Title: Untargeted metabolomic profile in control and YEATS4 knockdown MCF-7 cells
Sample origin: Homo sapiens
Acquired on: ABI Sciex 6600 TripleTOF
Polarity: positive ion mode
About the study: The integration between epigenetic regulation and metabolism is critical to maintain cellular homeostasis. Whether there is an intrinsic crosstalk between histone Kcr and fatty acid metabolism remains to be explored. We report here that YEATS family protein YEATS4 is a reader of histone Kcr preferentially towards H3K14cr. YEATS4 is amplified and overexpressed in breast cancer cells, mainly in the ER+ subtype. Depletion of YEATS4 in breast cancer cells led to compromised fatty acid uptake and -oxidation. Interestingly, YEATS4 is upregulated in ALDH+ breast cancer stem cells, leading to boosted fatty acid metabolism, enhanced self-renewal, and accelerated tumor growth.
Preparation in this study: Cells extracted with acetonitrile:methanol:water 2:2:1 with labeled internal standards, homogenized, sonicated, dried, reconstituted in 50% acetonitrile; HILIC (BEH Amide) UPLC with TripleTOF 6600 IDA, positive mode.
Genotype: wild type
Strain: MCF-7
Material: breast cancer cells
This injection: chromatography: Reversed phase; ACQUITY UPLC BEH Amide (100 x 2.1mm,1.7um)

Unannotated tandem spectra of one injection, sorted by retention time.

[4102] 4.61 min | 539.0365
tall:
288.996 414.017
medium:
163.980
short:
126.030 251.049 253.043 270.019 307.010 342.028 395.038 415.021 451.951

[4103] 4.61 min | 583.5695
tall:
270.014 271.020 395.038 396.033 414.009
medium:
126.024 251.051 288.998 333.028 334.023 523.052 524.069 525.066 541.030
short:
45.050 133.920 163.993 167.925 214.775 233.212 237.283 251.234 252.050 253.052 398.060 415.016 416.001 451.966

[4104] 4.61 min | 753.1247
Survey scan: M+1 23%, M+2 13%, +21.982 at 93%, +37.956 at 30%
tall:
251.047 376.065 378.062 501.082 503.078
medium:
126.027 253.043 271.013 306.289 396.033 502.092 530.782 628.109 690.767 705.233
short:
138.837 184.076 194.250 206.954 210.970 216.154 227.078 236.241 242.974 244.932 247.928 259.057 270.021

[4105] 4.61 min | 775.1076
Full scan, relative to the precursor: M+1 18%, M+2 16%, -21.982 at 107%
tall:
523.065 525.057
medium:
376.057 398.055 400.045 501.075 524.065 650.089
short:
157.058 161.824 163.982 166.863 208.132 217.882 251.042 268.294 273.032 275.021 281.776 285.810 296.295 297.699 303.930 399.042 450.879 461.538 648.084 753.404

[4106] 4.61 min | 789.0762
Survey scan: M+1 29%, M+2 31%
tall:
414.011 539.038 664.067
short:
163.982 177.783 182.087 229.254 260.146 288.991 325.011 398.024 400.042 412.757 414.501 421.090 428.060 428.342 476.522 518.934 520.215 522.914 523.059 524.078 525.073 539.527 542.077 601.556 789.070

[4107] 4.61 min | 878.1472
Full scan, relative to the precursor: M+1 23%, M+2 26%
tall:
414.014 501.088 503.091 626.102 628.102 753.115
medium:
251.049 309.114 376.067 378.071 539.041 627.098 664.048
short:
109.951 143.179 156.108 189.140 196.070 232.176 253.057 253.824 267.190 288.986 302.703 395.035 399.388 411.234 413.317

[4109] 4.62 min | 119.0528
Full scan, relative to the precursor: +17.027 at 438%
tall:
65.041 91.059
medium:
56.051 59.072 75.024
short:
40.053 41.043 43.973 44.985 46.997 47.942 48.995 50.017 51.023 52.965 55.022 57.064 58.067 60.077 63.023 72.089 73.089 74.011 77.044 89.041 90.052 92.062 119.049

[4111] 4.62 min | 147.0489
tall:
65.040 84.085 91.057
medium:
64.930 119.055
short:
42.036 53.042 55.056 56.049 67.057 77.042 78.032 83.077 89.040 89.946 95.051 96.109 101.044 102.931 103.058 104.065 105.052 105.897 107.037 107.972 109.867 130.023 131.977

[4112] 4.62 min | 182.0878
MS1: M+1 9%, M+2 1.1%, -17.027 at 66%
tall:
91.057 119.053 123.049
medium:
95.052 136.081
short:
65.040 77.041 103.057 107.051 109.069 118.069 147.049

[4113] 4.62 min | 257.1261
tall:
86.098 91.057 119.053
medium:
95.052 98.978 123.047 132.106 136.081
short:
44.051 65.038 69.073 77.039 107.050 109.069 118.071 147.044

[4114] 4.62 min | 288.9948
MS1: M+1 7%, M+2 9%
tall:
163.973
medium:
86.100
short:
56.966 98.978 100.012 132.103 142.005 181.988 188.007 243.939 271.964 288.996

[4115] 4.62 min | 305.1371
tall:
110.075 112.089 150.059 226.105 270.095
medium:
83.062 95.063 124.081 152.075 156.080 199.094 200.087 203.112 214.105 232.116 242.098 243.132 244.119 259.125 261.142 288.108 305.136
short:
120.058 122.062 123.072 134.065 140.075 252.085

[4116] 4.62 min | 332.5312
tall:
110.075 112.088 126.025 150.062 226.105 232.116 243.136 244.123 270.093 288.996
medium:
83.068 95.061 123.071 124.085 152.073 156.082 163.971 165.969 199.094 200.087 203.114 214.111 217.099 242.101 261.142 273.015 288.115 305.136

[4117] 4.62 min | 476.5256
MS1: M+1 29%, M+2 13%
tall:
288.991 414.020
medium:
126.027 163.976 169.987 290.003 415.019 435.976 451.945
short:
108.007 150.167 165.056 177.920 184.000 192.856 215.792 256.741 267.059 290.999 300.037 307.005 330.402 343.264 345.065 346.066 349.410 355.650 404.191

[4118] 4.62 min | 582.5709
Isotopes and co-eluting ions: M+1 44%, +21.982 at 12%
tall:
270.021 395.041
medium:
126.021 169.996 185.965 251.035 288.979 333.030 414.020 451.957 457.965 523.075
short:
40.059 85.956 178.860 181.865 200.103 204.181 228.030 234.783 237.277 261.103 261.246 276.143 305.092 310.992 330.333 335.891

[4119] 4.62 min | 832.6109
tall:
395.057 451.957 457.556 457.992 520.068 582.575 582.992 708.016
medium:
164.812 222.107 227.915 288.867 331.409 355.078 379.058 408.193 413.917 417.496 425.120 436.020 442.016 481.896 519.613 520.558 572.507 581.256 583.304 593.877

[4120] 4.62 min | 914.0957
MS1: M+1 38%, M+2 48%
tall:
664.059 789.074
medium:
414.020 539.038
short:
143.082 146.898 192.827 209.775 243.888 258.123 269.818 272.820 278.331 298.852 315.160 327.389 337.226 367.408 432.898 503.135 509.859 520.064 530.355 542.823 550.670 566.798 582.992 786.652

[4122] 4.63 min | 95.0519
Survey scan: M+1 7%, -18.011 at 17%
tall:
51.024 77.041
medium:
50.017 53.042 54.036 65.039
short:
41.043 41.950 43.054 46.031 49.008 54.973 55.925 59.989 63.076 63.995 66.002 67.058 67.894 69.095 69.968 70.901 72.019 77.890 78.003 82.117 83.093 85.932

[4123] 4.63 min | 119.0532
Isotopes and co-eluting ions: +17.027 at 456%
tall:
56.060 65.040 91.057
medium:
55.056 72.082 73.086
short:
40.027 41.040 42.042 43.038 44.010 46.999 49.009 50.019 51.023 54.047 57.057 58.065 59.070 60.080 61.007 62.020 63.029 75.025 77.042 89.044 93.038 119.055

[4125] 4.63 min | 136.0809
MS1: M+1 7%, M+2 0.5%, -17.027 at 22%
tall:
91.057
medium:
65.040 107.053
short:
77.040 94.044 117.059 118.070 119.053

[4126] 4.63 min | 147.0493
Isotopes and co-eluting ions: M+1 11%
tall:
65.040 84.082 91.056
medium:
119.055
short:
53.041 56.050 64.931 67.057 69.059 77.042 89.045 103.058 107.051 117.062 118.051 130.045

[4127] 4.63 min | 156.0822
tall:
83.062 110.075
medium:
56.050 82.056 93.048
short:
41.041 54.041 55.045 56.970 65.048 66.037 68.051 69.072 72.083 72.941 81.048 83.918 84.081 85.075 91.060 95.061 111.059 117.056 118.071 119.075 125.117 138.053 142.919

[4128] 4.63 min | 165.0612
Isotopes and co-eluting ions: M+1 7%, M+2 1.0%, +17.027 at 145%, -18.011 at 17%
tall:
77.040 91.056 95.052 119.052
medium:
65.040 83.000 111.007 123.047
short:
43.019 51.025 53.039 55.022 67.055 81.072 94.043 101.011 103.054 105.047 109.067 120.060 124.025 147.046

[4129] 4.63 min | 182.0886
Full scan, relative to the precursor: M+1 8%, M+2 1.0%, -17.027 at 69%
tall:
91.057 95.052 119.053 123.049
medium:
136.081
short:
65.041 77.041 103.058 107.053 109.069 118.068 147.049

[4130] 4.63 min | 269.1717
tall:
91.056 95.052 119.053 123.047 136.082
medium:
110.073
short:
53.041 65.040 77.040 86.102 93.073 103.058 107.053 109.072 118.068 147.048 156.082

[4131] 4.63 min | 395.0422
tall:
54.909 56.941 70.944 86.099 108.016 110.072 126.027 136.084 137.050 156.080 173.041 178.145 182.083 204.037 220.039 234.157 246.973 255.098 264.066 277.925 288.996 295.270 318.141 319.092 320.061 335.137 337.110 387.806

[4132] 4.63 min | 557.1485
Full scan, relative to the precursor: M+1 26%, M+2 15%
tall:
182.085
medium:
251.051 307.111
short:
54.979 61.895 83.076 95.050 97.933 100.036 107.899 108.016 126.022 136.086 165.067 177.892 184.076 188.185 203.128 207.261 246.977 282.222 298.245 314.846 340.857 367.122 376.073 376.269 426.251

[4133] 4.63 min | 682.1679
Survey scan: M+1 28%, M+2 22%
tall:
182.089 251.051 307.108 376.065
medium:
76.943 107.994 126.026 147.990 171.979 194.895 239.928 261.944 284.856 320.761 321.771 334.815 345.133 355.208 358.101 383.322 395.178 421.719 432.129 443.361 444.715 448.832 518.988 534.967

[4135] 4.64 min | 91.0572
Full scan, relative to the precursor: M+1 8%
tall:
65.040 91.056
medium:
62.017 63.024
short:
41.043 41.966 42.954 43.932 44.997 47.010 48.970 50.018 51.027 54.013 56.082 59.983 60.930 63.979 65.884 70.947 77.041 78.934 83.038 84.992 86.886 89.050

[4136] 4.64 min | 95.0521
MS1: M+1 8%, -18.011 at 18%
tall:
51.024 77.040
medium:
53.039 65.039 67.058
short:
41.038 42.995 44.025 44.937 49.008 50.015 50.900 51.899 54.037 55.019 58.041 58.987 61.029 63.909 66.047 70.007 75.038 76.077 79.989 85.089 91.056 92.058 95.052

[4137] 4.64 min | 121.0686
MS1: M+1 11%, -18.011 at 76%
tall:
77.039
medium:
41.042 43.055 51.024 53.043 58.066 65.041 66.042 73.094 78.046 81.044 91.057 92.061 103.058 104.062
short:
42.034 43.982 45.966 47.009 55.018 57.037 59.076 60.075 94.047 102.047 105.048 106.049 106.884

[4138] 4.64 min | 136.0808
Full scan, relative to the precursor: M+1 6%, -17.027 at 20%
tall:
91.057
medium:
65.040 107.053
short:
77.040 94.041 117.064 119.052

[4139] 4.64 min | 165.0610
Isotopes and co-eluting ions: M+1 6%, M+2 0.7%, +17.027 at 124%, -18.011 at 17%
tall:
77.040 91.056 95.052
medium:
82.999 111.007 119.053 123.049
short:
41.041 43.019 51.024 53.039 65.040 67.054 79.056 81.069 93.072 94.044 101.013 103.060 105.048 107.056 109.067 120.046 124.028 147.048

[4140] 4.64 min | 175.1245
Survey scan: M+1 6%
tall:
70.067
medium:
60.057
short:
42.034 56.052 58.996 71.051 72.082 77.040 83.003 85.012 88.023 91.060 95.052 98.061 105.051 111.007 116.076 119.052 123.047 130.102

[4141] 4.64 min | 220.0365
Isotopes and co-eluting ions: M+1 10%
tall:
56.966 70.069 81.998 84.047 87.033 90.056 102.971 130.066 133.000 147.015 157.086 174.026 179.111 185.078 187.798 206.019
medium:
58.032 60.067 67.888 69.044 71.953 79.982 85.033 86.034 98.032 98.974 102.037 117.014

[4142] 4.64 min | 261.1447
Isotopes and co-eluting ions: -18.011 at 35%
tall:
132.996 147.988 206.023
medium:
56.967 71.952 86.095 98.981 99.986 102.973 124.081 134.063 144.995 147.020 148.992 150.062 152.078 155.077 163.010 172.016 174.029 176.041 192.041 199.090 200.085 202.028 204.004 220.039
short:
60.035

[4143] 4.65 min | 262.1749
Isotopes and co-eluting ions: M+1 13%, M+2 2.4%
tall:
85.029
medium:
103.043
short:
45.034 55.060 57.036 58.067 59.051 60.083 73.069 83.052 98.978 101.061 136.087 144.109 145.057 159.074 173.961 175.032 185.082 188.011 203.102 206.021 262.176

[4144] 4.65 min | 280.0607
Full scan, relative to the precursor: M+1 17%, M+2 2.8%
tall:
98.979 147.988 202.026 206.019 220.037
medium:
56.966 57.075 85.033 133.000 147.019 149.028 150.031 163.017 172.013 174.029 176.041 192.043 235.037 238.044 262.190
short:
51.950 72.083 83.978 145.003 160.990 162.026 165.995 221.003

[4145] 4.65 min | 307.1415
tall:
136.079 165.062
medium:
110.076 119.053 123.044 147.049 150.061 150.950 182.087 272.099
short:
83.068 91.059 95.052 111.081 112.092 124.081 151.066 152.068 158.083 201.094 214.105 228.111 234.120 244.119 245.139 254.095 263.151 290.115

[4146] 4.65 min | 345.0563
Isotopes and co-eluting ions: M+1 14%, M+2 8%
tall:
163.975
medium:
168.001 300.034
short:
56.965 72.083 98.979 117.079 119.049 122.002 130.940 136.077 139.074 140.009 150.000 150.954 151.066 156.038 165.058 181.987 199.096 205.058 216.065 239.084 257.095 272.099 285.084 287.131 327.038

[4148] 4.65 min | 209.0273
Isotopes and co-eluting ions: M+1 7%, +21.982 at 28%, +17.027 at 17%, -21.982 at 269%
tall:
56.966 120.054 121.996
medium:
63.066 64.085 114.868 121.164 133.831 136.081 138.073 140.005 140.125 142.031 142.867 143.102 146.110 147.041 147.983 149.043 150.186 151.869 161.947 162.160 183.118 187.865 190.874 191.893 193.153

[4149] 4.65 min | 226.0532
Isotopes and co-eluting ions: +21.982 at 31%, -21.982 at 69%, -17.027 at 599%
tall:
82.999 102.008 102.970 121.993 163.060
medium:
56.971 57.072 59.050 60.080 68.078 72.048 77.040 79.051 84.003 91.063 95.050 104.047 105.005 105.849 107.051 111.991 113.105 120.055 123.013 124.064 124.997 143.021 149.031

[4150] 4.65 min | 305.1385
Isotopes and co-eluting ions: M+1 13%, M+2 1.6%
tall:
110.073 112.091 150.061 270.097
medium:
83.062 95.063 124.080 152.075 156.082 199.090 200.089 214.107 226.107 232.114 242.101 243.132 244.119 261.144 288.110 305.139
short:
120.057 122.064 123.072 140.074 203.110 215.093 252.083 259.127

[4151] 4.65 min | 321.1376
tall:
110.076 112.091 124.083 150.059 200.087 214.109 220.035 226.103 232.121 243.136 244.117 270.097 288.110
medium:
95.063 123.072 147.986 152.076 156.082 176.050 199.096 203.114 204.038 215.091 216.125 259.131 260.116 261.140 305.141

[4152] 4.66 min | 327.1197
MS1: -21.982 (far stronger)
tall:
98.988 121.994 140.005 141.008 168.000 169.005 240.084 254.100 286.089
medium:
56.967 80.977 139.077 147.969 150.952 153.080 155.149 156.034 157.045 163.980 171.900 177.988 204.057 206.057 210.087 226.003 239.081 283.120 285.082

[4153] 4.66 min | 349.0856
tall:
220.037
medium:
147.986 168.001 202.024 206.021
short:
56.968 72.086 83.976 121.994 132.998 140.004 145.005 147.087 148.997 163.015 163.975 166.000 172.016 174.026 176.045 177.997 189.009 191.030 192.045 194.052 238.048 304.062 331.066

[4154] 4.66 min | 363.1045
tall:
136.081 165.060 363.100
medium:
119.055 123.050 147.053 147.990 182.085 220.043 238.048 345.094
short:
49.935 55.064 86.095 120.859 132.100 138.164 140.010 143.952 145.945 156.043 160.994 168.007 171.994 178.001 192.027 202.024 205.916

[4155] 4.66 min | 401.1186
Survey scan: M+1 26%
tall:
141.108 169.102 220.035
medium:
70.067 86.102 130.057 136.077 147.990 157.137 176.049 185.132 192.043 202.024 206.025 219.110 231.073 233.158 238.053 281.067 282.189 284.107 286.186 288.208 356.088 363.110 383.242
short:
150.983 165.067

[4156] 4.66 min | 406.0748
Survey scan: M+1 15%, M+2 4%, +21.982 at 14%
tall:
150.952 224.993
medium:
192.961 206.976 287.014 332.028 374.040 406.072
short:
118.929 136.936 168.966 169.109 172.012 174.024 194.003 199.088 201.936 210.976 220.033 225.883 243.002 305.028 314.026 315.005 318.015 329.036 361.067 388.066

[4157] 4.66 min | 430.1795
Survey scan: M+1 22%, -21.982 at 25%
tall:
150.950 224.995 301.085 332.036 412.163
medium:
72.081 100.897 111.138 118.938 136.936 165.056 182.085 184.086 189.040 192.965 202.942 206.978 221.020 242.996 252.045 255.082 257.884 260.938 272.988 283.146 287.019 291.025 293.120

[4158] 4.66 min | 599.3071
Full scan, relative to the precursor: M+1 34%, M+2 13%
tall:
599.304
medium:
430.177 433.998 511.231 516.076 517.085 555.294
short:
145.042 195.036 209.027 230.998 378.177 401.987 411.017 413.037 414.260 418.042 429.050 432.980 444.531 448.978 449.273 454.531 455.853 470.068 476.525 490.900 500.010
